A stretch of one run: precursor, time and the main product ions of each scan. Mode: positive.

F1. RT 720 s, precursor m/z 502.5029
m/z:
500.527 500.347 499.362 445.356 388.847 323.111 310.315 247.178 247.093 231.171 227.947 195.103 184.888 158.966
norm. int.:
62.7 84.8 66.1 83.1 62.7 86.4 86.4 62.7 100.0 72.9 81.3 76.3 91.6 62.7

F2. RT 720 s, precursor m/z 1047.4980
m/z:
1003.509 1002.493 1001.480 867.589 865.510 798.526 797.520 777.535 776.534 775.534 652.466 559.294 538.320 497.304
norm. int.:
7.7 7.2 28.5 7.2 9.5 11.5 26.3 17.8 48.6 100.0 9.9 9.5 7.6 8.3

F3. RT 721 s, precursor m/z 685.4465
m/z:
669.170 664.452 663.134 644.437 621.028 619.412 618.415 547.325 458.497 401.252 302.227 267.176 226.956 208.138
norm. int.:
34.2 40.5 35.4 41.8 35.4 45.0 100.0 36.7 34.8 40.5 36.7 38.6 36.7 41.8

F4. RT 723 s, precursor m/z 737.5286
m/z:
737.519 735.483 712.494 711.804 604.895 494.566 480.510 470.282 469.276 430.909 362.929 226.948 158.964 129.070
norm. int.:
100.0 18.2 12.5 12.6 11.3 17.2 11.5 15.8 47.0 34.6 19.4 20.2 31.4 10.7

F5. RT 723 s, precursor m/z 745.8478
m/z:
738.493 726.817 726.151 721.795 709.446 709.388 685.430 677.458 469.342 469.284 307.296 251.088 236.148 159.098
norm. int.:
47.5 36.2 54.2 36.7 29.9 100.0 34.5 32.2 32.2 55.9 40.7 31.6 30.5 35.6

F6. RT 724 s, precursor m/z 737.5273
m/z:
735.483 712.484 711.813 685.452 643.439 470.277 469.278 467.796 430.911 362.925 340.273 294.938 226.952 158.965
norm. int.:
100.0 44.5 70.8 44.5 56.2 44.5 94.9 46.7 86.9 63.5 44.5 43.8 58.4 88.3

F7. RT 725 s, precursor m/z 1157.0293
m/z:
1157.026 1079.240 1017.059 841.690 685.538 685.427 501.436 498.906 495.570 494.564 492.303 488.848 475.281 430.917
norm. int.:
16.1 5.8 6.3 6.5 5.8 7.7 7.3 5.8 31.9 100.0 6.0 5.8 6.3 7.2

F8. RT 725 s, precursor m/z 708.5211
m/z:
708.511 665.457 664.457 663.455 608.398 607.394 552.335 551.325 496.268 495.264 440.203 439.200 383.142 226.948
norm. int.:
100.0 14.1 46.8 67.3 20.0 36.9 24.0 71.6 30.4 90.1 17.7 22.5 11.8 11.7

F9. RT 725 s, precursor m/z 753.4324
m/z:
753.428 751.526 750.519 749.517 713.385 711.373 710.387 709.370 688.440 687.440 686.442 685.435 618.640 226.951
norm. int.:
27.0 28.8 33.9 21.4 9.0 15.6 10.0 9.8 8.6 10.6 42.6 100.0 7.7 17.0

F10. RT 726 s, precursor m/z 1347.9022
m/z:
775.534 727.458 726.463 704.458 688.458 687.440 686.439 685.434 430.906 226.949
norm. int.:
5.3 9.2 11.0 5.3 5.6 26.7 64.2 100.0 5.8 7.0

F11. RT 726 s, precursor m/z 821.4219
m/z:
819.510 818.648 779.499 751.540 726.457 710.318 688.452 686.434 685.433 616.014 588.489 362.914 226.951 158.116
norm. int.:
13.0 12.4 24.4 17.7 21.6 13.0 16.2 33.5 100.0 12.4 13.2 13.0 20.5 13.7

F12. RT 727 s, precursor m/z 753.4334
m/z:
751.530 750.515 749.523 726.466 712.373 711.379 710.388 709.379 703.450 687.441 686.436 685.436 301.218 226.949
norm. int.:
19.0 24.9 14.8 8.3 14.7 15.0 19.5 25.1 8.4 11.3 29.4 100.0 11.2 11.2

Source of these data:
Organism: Cyanobacteria
Mass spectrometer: maXis
Preparation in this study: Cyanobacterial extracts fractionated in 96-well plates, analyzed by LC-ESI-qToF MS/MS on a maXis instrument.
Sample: method: LC-ESI-qToF MS/MS, maXis
Project: Cyanobacteria
